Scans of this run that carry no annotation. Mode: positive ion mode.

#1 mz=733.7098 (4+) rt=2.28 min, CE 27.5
275.8543 67
277.4786 57
281.2469 69
285.0171 65
307.2647 100
318.2852 62
337.2597 63
665.2833 78
1118.1033 97
1277.0128 83
1279.9200 92
1310.2887 85
1688.1283 96
1737.3694 98

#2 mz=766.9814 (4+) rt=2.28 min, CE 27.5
239.1493 32
243.5819 21
245.0545 23
247.2063 21
270.2405 25
281.2482 36
307.2640 47
309.2794 100
352.5855 26
466.3652 26
658.3470 29
965.4075 31
1050.0156 31
1495.6670 38
1881.0018 32
2276.5959 36

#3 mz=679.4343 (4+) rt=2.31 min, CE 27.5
196.6678 6
250.4596 7
281.2480 7
331.2058 7
523.5683 8
679.4395 100
768.7217 10
944.5245 9
1339.6141 11

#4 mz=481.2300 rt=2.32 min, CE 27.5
91.9524 19
93.1084 9
146.9823 53
184.0748 12
481.2323 100

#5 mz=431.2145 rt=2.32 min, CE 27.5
57.0704 6
90.0491 8
91.9496 28
146.9821 59
285.2441 33
375.8432 9
396.9845 7
431.2190 100

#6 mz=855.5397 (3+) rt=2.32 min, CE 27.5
177.1122 56
178.3770 11
180.8624 10
185.0376 11
195.1243 14
221.1382 13
223.3222 12
257.0788 13
263.1578 16
281.2492 34
283.1777 20
307.2632 30
309.2805 100
371.2273 18
568.9865 18
1015.0549 19
2291.1174 24

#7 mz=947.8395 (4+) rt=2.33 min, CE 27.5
262.6329 15
283.1746 33
307.2631 20
309.2799 100
327.2040 25
359.6054 20
506.0111 19
515.2629 23
565.8074 20
720.0239 21
1335.7441 25
1409.0239 23
2480.1306 26
2684.5854 27

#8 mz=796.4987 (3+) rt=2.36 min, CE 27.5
168.8638 13
177.1122 57
185.9533 14
199.0964 16
235.3777 13
239.1518 16
243.1230 21
281.2486 30
283.1763 22
307.2646 35
309.2798 100
371.2273 20
554.1057 16
565.4329 20
589.9752 18
1535.2832 20
1880.3861 20
2182.2581 20

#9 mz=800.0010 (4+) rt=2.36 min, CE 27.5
242.7630 29
257.0852 33
264.3893 29
307.2648 100
309.2787 96
310.2833 30
386.5848 27
388.8837 35
608.4684 33
1709.1102 45

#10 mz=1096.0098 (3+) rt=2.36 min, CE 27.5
245.4697 57
278.6265 64
304.0621 63
411.9445 69
420.6170 63
513.7577 72
588.3722 91
1821.7598 100
2525.5164 100

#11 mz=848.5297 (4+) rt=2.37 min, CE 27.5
239.1514 21
252.0387 20
272.0608 20
283.1773 36
283.2668 21
307.2640 64
309.2798 100
310.2844 25
327.2021 25
419.2292 25
1195.1671 30
1942.3693 35

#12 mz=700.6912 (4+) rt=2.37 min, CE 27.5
309.2810 84
601.3751 74
897.8002 67
2045.9447 92
2254.2739 84
2294.5471 100

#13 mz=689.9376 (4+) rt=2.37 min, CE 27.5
196.7676 50
281.2491 93
428.9422 76
619.1823 80
1098.5282 99
1103.1840 100
1404.8738 89

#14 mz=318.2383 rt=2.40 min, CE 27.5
91.9515 16
121.9594 6
196.0620 6
206.1720 6
216.7948 7
318.2415 100

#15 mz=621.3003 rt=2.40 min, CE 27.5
65.0231 18
91.9533 92
137.8456 23
159.8495 24
173.0225 29
187.1489 23
234.2421 20
269.2272 100
278.8945 27
287.2369 66
335.0736 27
361.2743 83
527.4503 25
537.7691 24

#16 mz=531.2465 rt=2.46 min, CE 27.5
72.9268 11
91.9489 26
130.9646 13
146.9823 67
184.0747 21
230.7650 16
256.0470 13
359.0744 12
531.2490 100

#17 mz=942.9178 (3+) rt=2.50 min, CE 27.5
205.3616 15
207.3900 12
220.5128 12
221.1421 16
260.0575 13
301.1968 13
307.2634 100
309.2802 50
327.2047 15
371.2281 24
375.2012 18
452.5021 16
465.2378 17
561.1545 19
816.7438 18
971.4799 19
986.9888 20
1188.6456 20
1728.2330 22

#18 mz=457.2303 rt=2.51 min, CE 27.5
91.9529 44
146.9821 47
191.9189 24
306.8669 27
457.2343 100

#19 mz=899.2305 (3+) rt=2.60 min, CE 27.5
195.1235 7
217.4802 7
221.1394 8
239.1502 16
241.6387 7
283.1776 20
290.8416 6
307.2641 67
307.2944 8
308.2692 15
309.2795 100
310.2838 9
327.2031 22
333.2827 7
371.2295 13
375.2064 7
459.2832 9
463.2571 12
506.3334 8
1863.0302 10
2666.3149 10

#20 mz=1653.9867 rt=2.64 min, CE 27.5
114.7066 17
225.4130 27
253.0033 30
285.1476 36
363.4587 33
507.2517 100
567.3301 35

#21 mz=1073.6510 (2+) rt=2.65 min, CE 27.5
159.6927 2
237.5870 2
309.2791 4
369.7891 2
383.2512 3
483.1864 3
483.2495 100
483.3178 5
484.2545 5
507.2508 30
542.3229 68
542.3998 4
543.3300 5
566.3220 23
1291.6464 3
1921.6577 3
2117.9778 3

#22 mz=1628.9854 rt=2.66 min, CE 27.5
136.0515 6
141.5922 6
146.3199 6
146.9823 7
150.5770 6
163.4923 6
178.4297 6
192.8842 8
192.9030 8
321.2665 9
483.2501 76
493.5907 9
507.2499 100
542.3207 58
566.3241 74
663.5911 11
673.2155 10
1494.0065 12

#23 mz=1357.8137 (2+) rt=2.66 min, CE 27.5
187.8510 6
271.5601 7
283.7568 9
483.2500 66
484.2576 13
507.2513 100
542.3244 77
543.3314 15
566.3258 79
567.3323 16
1040.2301 11
1044.8320 10
1486.1693 13

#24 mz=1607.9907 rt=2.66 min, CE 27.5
116.0684 10
146.9821 17
184.0740 79
190.6799 11
257.5292 9
292.2793 13
483.2495 100
484.2553 60
485.2548 16
507.2506 44
508.2511 23
509.2558 15
520.3411 30
542.3266 49
543.3294 32
544.2650 12
544.3361 66
545.3435 17
564.7590 12
566.3247 23
567.3235 14
878.4674 16

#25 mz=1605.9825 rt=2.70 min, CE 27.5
146.9817 7
236.3095 3
245.6563 3
247.9418 2
275.3069 3
283.8643 3
337.2773 3
390.0196 3
478.4894 4
483.2496 100
483.3173 6
484.2525 25
504.3088 4
507.2500 50
508.2517 19
542.3231 50
543.3287 19
566.3234 23
567.3290 10
716.2781 3
833.7202 4
870.4249 3

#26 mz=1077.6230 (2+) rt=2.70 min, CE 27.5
179.3510 1
184.0745 2
235.0183 2
261.3664 2
309.2807 5
374.2484 2
483.2487 8
499.1648 2
499.2242 100
542.3256 4
558.2976 95
626.7050 2
699.5598 2
1921.6899 3

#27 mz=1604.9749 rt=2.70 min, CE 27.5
112.4346 2
146.9819 7
152.0946 2
209.1213 3
296.2125 3
308.1017 3
483.2499 100
507.2506 50
542.3238 68
566.3216 23
574.0182 4
963.7859 5

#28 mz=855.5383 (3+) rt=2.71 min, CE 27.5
177.1126 29
195.1231 6
199.0966 4
239.1493 10
243.1236 3
265.2543 3
283.1763 8
283.2642 4
287.1495 5
307.2645 18
308.2679 5
309.2796 100
310.2825 15
327.2021 10
331.1741 3
353.3058 3
371.2290 6
375.2003 4
415.2541 5
419.2301 4
941.6216 3
1818.8229 3

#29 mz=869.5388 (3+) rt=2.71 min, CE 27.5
184.0736 6
195.1232 12
199.0972 9
221.1382 12
239.1494 20
243.1232 8
283.1758 20
283.2659 6
287.1491 10
307.2638 88
308.2693 8
309.2798 100
310.2830 6
313.1654 6
327.2028 21
331.1747 8
371.2303 13
375.2037 8
419.2323 11
422.5738 6
459.2834 8
2484.1799 11

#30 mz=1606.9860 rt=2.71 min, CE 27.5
145.0109 5
146.9815 7
165.4209 5
184.0742 9
300.2341 7
380.6924 7
483.2506 100
484.2522 45
485.2531 13
507.2496 40
508.2546 30
520.3432 9
542.3226 47
543.3284 27
544.3381 12
566.3253 15
567.3223 14

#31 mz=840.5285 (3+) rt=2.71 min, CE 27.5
175.0967 8
177.1129 40
195.1235 9
199.0972 6
221.1393 8
239.1497 11
243.1236 6
283.1764 14
287.1495 6
307.2641 39
308.2673 8
309.2799 100
310.2836 16
327.2026 11
371.2274 6
415.2577 7
459.2844 6
1261.3477 6
1324.7462 6
1682.6299 5
2199.7473 6
2505.4380 6

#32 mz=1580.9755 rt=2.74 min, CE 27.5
146.9819 5
156.6884 1
176.2632 1
189.1484 1
240.3379 2
243.3217 2
282.5582 2
483.2500 100
542.3234 62
561.8926 2
794.7001 2
1508.0258 2

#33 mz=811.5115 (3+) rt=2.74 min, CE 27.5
175.0963 5
177.1128 25
195.1230 5
199.0969 4
201.1128 3
221.1387 5
239.1497 7
243.1234 3
283.1765 7
283.2635 7
287.1494 3
307.2640 7
308.2695 3
309.2797 100
310.2825 16
327.2022 7
331.1771 3
371.2290 6
415.2571 3
419.2347 3
459.2818 3
1019.1166 2

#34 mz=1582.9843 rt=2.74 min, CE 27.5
135.3807 3
146.9820 5
150.0583 3
184.0738 15
203.3590 4
212.1329 4
261.8921 4
483.2501 100
484.2517 41
485.2513 8
520.3385 12
534.3573 6
542.3237 59
543.3260 36
544.3354 11
722.8501 6

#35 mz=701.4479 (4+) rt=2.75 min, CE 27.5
283.2657 38
309.2801 100
310.2840 18
377.1690 11
420.9678 13
720.8508 12
761.2299 12
1674.6023 16
1739.3926 16
1830.9640 15
2720.1497 15

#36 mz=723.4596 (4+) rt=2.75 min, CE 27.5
199.0971 4
220.2081 3
221.1395 8
239.1490 7
241.6958 3
263.1426 4
283.1757 9
283.2647 15
309.2796 100
310.2825 19
327.2045 6
463.2604 6
526.7624 4
680.1603 5
1403.7762 5
1741.7521 5
1765.2502 7

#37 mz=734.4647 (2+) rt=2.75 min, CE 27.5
104.1064 3
109.1017 4
111.0446 6
113.0603 7
117.0922 3
119.5701 3
121.1012 3
131.0707 8
133.0863 100
134.0896 7
137.0604 7
155.0709 8
157.0873 4
177.1129 28
239.1501 4
283.1750 4
283.2639 10
307.2629 3
309.2797 70
310.2818 15
415.2510 3
1169.3578 4

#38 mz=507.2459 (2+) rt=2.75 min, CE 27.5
76.7957 7
91.9471 13
91.9528 32
146.9823 16
168.3605 9
169.6132 9
251.2940 10
254.8307 8
373.0620 8
507.2498 100

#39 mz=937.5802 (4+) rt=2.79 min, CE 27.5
283.1772 6
301.3646 5
302.1260 4
307.2645 6
309.2795 100
310.2835 18
311.2854 5
327.2029 7
331.1766 6
371.2308 6
375.1995 6
503.3112 5
507.2808 6
635.8992 5
3315.9568 8

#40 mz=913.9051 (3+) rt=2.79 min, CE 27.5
195.1230 3
199.0972 4
221.1377 4
225.1133 2
239.1495 7
243.1237 2
283.1761 7
283.2649 3
287.1502 5
307.2651 9
308.2659 3
309.2795 100
310.2834 14
327.2011 6
331.1768 4
371.2295 5
375.2031 3
415.2578 6
419.2303 5
459.2825 3
463.2560 2
507.2811 3

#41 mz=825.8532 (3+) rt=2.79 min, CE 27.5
175.0972 5
177.1128 31
195.1230 6
199.0968 5
221.1379 6
239.1495 8
243.1243 4
281.2483 5
283.1764 13
283.2646 8
287.1492 7
307.2634 17
308.2678 5
309.2798 100
310.2840 14
327.2031 10
331.1757 6
371.2307 4
375.2029 4
419.2324 5
459.2831 4
463.2561 5

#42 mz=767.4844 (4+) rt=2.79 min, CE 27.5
221.1390 5
239.1498 7
243.1233 3
265.2546 3
269.1408 3
283.1770 9
283.2655 8
287.1514 3
307.2674 3
309.2795 100
310.2828 23
327.2032 7
331.1767 4
371.2303 4
375.2045 3
415.2552 4
419.2328 3
459.2829 4
572.2545 3
1206.5238 2
1771.6566 3
2090.4497 3

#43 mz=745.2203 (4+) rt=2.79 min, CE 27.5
209.7298 2
221.1387 4
239.1492 4
255.2616 3
265.2545 4
283.1758 8
283.2637 13
287.1502 3
309.2793 100
310.2814 19
327.2041 5
331.1781 4
371.2281 5
469.7332 3
492.2526 3
984.0271 4
2485.0574 4
2486.9062 5
2714.6641 5

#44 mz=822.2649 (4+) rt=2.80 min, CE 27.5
239.1489 5
283.1758 7
287.1503 3
309.2796 100
310.2835 14
327.2024 5
353.3065 3
371.2299 6
415.2550 4
459.2881 5
757.8841 3
812.1086 3
1361.6018 4
1407.9235 3
2146.9185 4
2716.6931 4

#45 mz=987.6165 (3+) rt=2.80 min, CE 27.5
230.2281 4
239.1482 5
283.1763 6
309.2795 100
310.2837 15
327.2018 6
371.2293 5
388.2449 5
419.2305 7
1884.6681 6
2538.1470 6

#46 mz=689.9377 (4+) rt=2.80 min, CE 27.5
193.7320 8
211.5185 9
221.1392 9
264.4182 9
283.2646 38
309.2789 100
310.2829 18
403.6749 13
418.5891 11
461.1533 10
1078.2628 16
1141.0695 13
1818.2577 17
2150.3337 15

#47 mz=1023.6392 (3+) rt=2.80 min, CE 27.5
215.6338 11
228.2871 11
283.2634 20
307.2648 25
309.2793 75
310.2856 18
342.3753 14
445.2348 80
482.3104 15
483.2487 69
504.3073 100
542.3235 95
1062.7203 16
2733.6462 25

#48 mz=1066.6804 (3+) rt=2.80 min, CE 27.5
266.0608 10
309.2802 100
310.2825 21
327.2012 12
330.4161 10
483.2473 19
520.3437 50
521.3465 49
522.3497 17
545.3412 15
546.3552 51
547.3643 51
676.0250 13
851.7229 16
1102.7913 13
1113.9790 14
1470.8694 16
2100.4797 16
3073.9924 17

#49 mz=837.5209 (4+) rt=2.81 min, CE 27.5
283.1795 8
283.2641 14
309.2796 100
310.2837 19
327.2016 9
415.2561 8
595.3440 7
1207.1143 9
1487.1869 9
2177.5413 9
2194.6904 9

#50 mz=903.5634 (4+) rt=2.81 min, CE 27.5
283.1757 14
309.2798 100
310.2834 23
311.2873 6
327.2016 7
331.1746 7
692.4225 6

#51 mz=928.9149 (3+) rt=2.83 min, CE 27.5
199.0973 3
221.1398 5
239.1502 6
243.1245 2
283.1747 6
283.2654 2
287.1509 3
307.2654 3
309.2796 100
310.2834 17
327.2032 6
331.1750 3
371.2296 5
375.2005 3
419.2299 2
459.2833 3
463.2573 4
507.2846 3
1331.3759 2
1599.5492 2
2115.7507 2
2472.0276 2

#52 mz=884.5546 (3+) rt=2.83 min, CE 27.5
195.1236 3
199.0973 4
221.1398 5
239.1485 8
243.1246 3
265.1679 2
283.1774 8
283.2645 4
287.1507 3
307.2652 4
309.2796 100
310.2831 16
327.2029 7
371.2295 5
375.2061 4
415.2562 3
416.2603 2
419.2307 3
463.2571 3
518.3262 5
551.3104 2
2248.8745 2

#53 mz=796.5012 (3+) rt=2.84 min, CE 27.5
175.0970 6
177.1127 29
195.1236 4
199.0981 3
221.1404 3
239.1496 9
243.1238 5
283.1765 10
283.2636 4
287.1500 5
307.2646 12
309.2797 100
310.2836 17
327.2024 7
371.2306 5
375.2035 3
419.2327 3
459.2838 3
1325.8097 3
1337.7605 3
1366.5852 3
1474.2306 3

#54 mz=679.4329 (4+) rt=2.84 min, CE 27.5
194.2109 15
250.0433 13
261.0628 14
283.2656 31
309.2796 100
309.5647 14
310.2842 23
469.8181 18
942.4674 21
1120.8174 22
2321.9602 27
2591.8601 24

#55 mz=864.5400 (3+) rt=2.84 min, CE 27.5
184.0737 26
185.0769 3
188.0065 2
195.1225 3
221.1386 5
239.1500 4
243.1244 3
262.6468 3
283.1762 8
283.2650 6
287.1505 5
309.2792 100
310.2829 16
327.2033 6
415.2552 3
497.3470 5
1128.9937 3
1301.6350 4
1596.8651 4

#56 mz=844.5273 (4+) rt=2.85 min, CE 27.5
239.1494 7
243.1239 5
283.1768 6
284.1783 3
309.2795 100
310.2837 24
321.5583 3
327.2018 3
341.1991 4
371.2278 5
372.2324 4
375.2005 3
415.2549 5
419.2260 5
503.3037 3
622.5052 4
701.6147 3
780.8533 3
907.4335 3
1102.2202 3
1459.8904 3
2391.2920 4

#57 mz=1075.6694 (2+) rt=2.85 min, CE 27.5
177.1130 23
275.8535 15
309.2790 100
310.2815 25
449.4596 18
459.2529 59
518.3240 77

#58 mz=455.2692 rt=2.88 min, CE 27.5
85.0525 24
90.0377 5
91.9532 5
119.0738 4
120.0812 31
121.0894 5
146.0606 14
152.0532 18
161.0722 4
163.1130 5
175.0881 6
176.0956 4
186.0929 4
189.1028 13
203.1185 48
219.0724 3
235.0907 89
236.0984 71
237.1075 7
343.1488 8
399.2112 100
455.2755 5

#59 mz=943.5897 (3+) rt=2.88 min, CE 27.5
195.1235 2
199.0977 2
219.1230 1
221.1384 3
239.1498 6
243.1237 2
265.1659 2
283.1754 8
283.2636 2
287.1487 2
309.2796 100
310.2828 18
327.2027 5
331.1752 3
371.2293 7
375.2039 3
415.2556 5
419.2249 3
459.2830 2
463.2568 3
507.2845 2
1224.9526 2

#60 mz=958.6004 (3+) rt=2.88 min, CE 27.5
199.0976 2
221.1385 5
239.1496 4
243.1242 3
283.1757 6
287.1494 3
307.2639 9
308.2660 3
309.2796 100
310.2830 21
327.2032 5
331.1777 3
371.2301 5
375.2031 4
415.2531 3
419.2293 4
423.8201 2
463.2578 4
507.2822 3
551.3066 2
1513.5726 2
1834.0082 2

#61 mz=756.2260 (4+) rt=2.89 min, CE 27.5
221.1389 5
239.1497 5
243.1242 3
265.1647 3
265.2545 3
283.1767 9
283.2650 5
287.1501 5
307.2663 3
309.2797 100
310.2834 15
327.2038 8
331.1747 3
371.2307 5
375.2039 4
415.2548 4
419.2329 5
459.2837 4
463.2530 4
595.3392 3
1711.1172 3
2353.8049 3

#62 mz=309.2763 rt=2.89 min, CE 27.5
52.0614 33
65.9642 37
83.9065 36
91.9492 100
91.9546 81
272.3197 46

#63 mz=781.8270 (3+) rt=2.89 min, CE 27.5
175.0967 8
177.1127 33
195.1227 5
219.1227 6
221.1397 4
239.1493 11
243.1251 9
281.2496 7
283.1758 18
283.2644 13
287.1500 7
307.2629 21
309.2796 100
310.2830 16
327.2030 8
331.1774 7
371.2331 6
375.2036 6
419.2299 5
777.2449 7
947.9500 6
1026.7095 6

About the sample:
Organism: Mus musculus
MS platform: Thermo Q Exactive Orbitrap
Run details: material: blood plasma; treatment: vehicle; medium: high-fat diet; chromatography: Reversed phase; Thermo Acclaim C30 (150 x 2.1mm,3um); sample source: Plasma
Project: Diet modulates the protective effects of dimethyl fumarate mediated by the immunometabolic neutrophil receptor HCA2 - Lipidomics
